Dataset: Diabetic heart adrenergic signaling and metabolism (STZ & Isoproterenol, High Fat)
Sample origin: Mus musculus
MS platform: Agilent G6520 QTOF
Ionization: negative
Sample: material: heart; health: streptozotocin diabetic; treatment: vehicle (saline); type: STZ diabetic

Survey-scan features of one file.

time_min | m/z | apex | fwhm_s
18.44 | 635.307 | 1.2e3 | 7
18.44 | 116.950 | 1.1e3 | 9
18.45 | 214.909 | 1.8e3 | 10
18.45 | 352.071 | 1.6e3 | 8
18.45 | 607.265 | 1.0e3 | 28
18.45 | 156.939 | 9.9e2 | 40
18.47 | 231.090 | 1.0e3 | 29
18.47 | 274.049 | 8.9e2 | 7
18.47 | 434.288 | 8.6e2 | 10
18.50 | 281.037 | 1.6e3 | 11
18.50 | 336.888 | 1.3e3 | 48
18.50 | 173.953 | 9.5e2 | 6
18.50 | 143.040 | 8.6e2 | 19
18.52 | 270.892 | 8.7e2 | 12
18.54 | 196.897 | 1.4e3 | 81
18.54 | 247.037 | 1.1e3 | 15
18.55 | 287.903 | 1.7e3 | 77
18.55 | 174.954 | 9.1e2 | 4
18.57 | 233.019 | 1.6e3 | 8
18.57 | 245.106 | 1.6e3 | 22
18.57 | 177.028 | 1.2e3 | 23
18.57 | 340.048 | 1.1e3 | 29
18.58 | 310.892 | 2.0e3 | 104
18.58 | 390.242 | 9.3e2 | 75
18.60 | 112.984 | 3.6e3 | 8
18.60 | 209.927 | 7.8e2 | 75
18.62 | 233.917 | 3.9e3 | 103
18.62 | 364.879 | 1.6e3 | 95
18.63 | 635.308 | 9.3e2 | 34
18.63 | 356.024 | 8.4e2 | 20
18.65 | 256.229 | 1.1e3 | 28
18.65 | 174.949 | 1.1e3 | 27
18.67 | 194.899 | 1.4e3 | 10
18.67 | 307.070 | 8.4e2 | 28
18.68 | 292.883 | 3.0e3 | 97
18.72 | 377.129 | 9.0e2 | 5
18.73 | 288.900 | 4.0e3 | 119
18.73 | 210.924 | 2.5e3 | 34
18.73 | 345.087 | 8.4e2 | 15
18.75 | 234.915 | 3.5e3 | 105
